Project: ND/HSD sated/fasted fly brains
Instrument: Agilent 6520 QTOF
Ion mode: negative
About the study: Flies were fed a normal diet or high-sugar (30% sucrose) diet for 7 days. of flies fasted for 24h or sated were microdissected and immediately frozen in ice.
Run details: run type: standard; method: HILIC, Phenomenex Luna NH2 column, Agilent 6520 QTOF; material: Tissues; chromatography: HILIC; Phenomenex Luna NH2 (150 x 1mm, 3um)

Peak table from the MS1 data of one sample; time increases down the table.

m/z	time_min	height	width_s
311.904	14.77	6.1e2	13
176.045	14.79	1.1e3	78
248.871	14.79	9.7e2	60
272.880	14.81	5.8e2	13
283.263	14.84	9.2e2	10
186.973	14.86	7.0e2	21
335.899	14.86	6.4e2	20
165.022	14.86	6.1e2	11
137.936	14.87	7.1e2	29
370.865	14.91	1.2e3	32
212.910	14.91	1.1e3	42
230.859	14.91	6.6e2	10
190.899	14.91	5.6e2	10
249.024	14.92	9.2e2	7
150.939	14.92	8.4e2	19
173.076	14.92	7.1e2	30
442.864	14.92	5.4e2	54
257.925	14.94	6.9e2	19
194.901	14.97	7.2e2	16
120.038	14.99	9.4e2	17
807.992	14.99	7.8e2	14
983.999	14.99	7.0e2	16
236.861	15.02	7.5e2	34
293.889	15.04	1.3e3	13
289.910	15.07	6.3e2	25
198.957	15.09	6.3e2	15
150.944	15.12	8.9e2	14
330.899	15.14	6.8e2	24
313.922	15.14	5.4e2	11
370.869	15.16	1.2e3	13
150.938	15.16	7.5e2	9
190.897	15.16	6.3e2	21
192.954	15.17	9.7e2	17
285.097	15.17	7.3e2	10
208.069	15.17	5.8e2	5
312.902	15.19	7.4e2	13
325.018	15.21	9.6e2	52
807.987	15.21	5.9e2	17
272.881	15.22	8.8e2	7
174.058	15.22	6.2e2	40
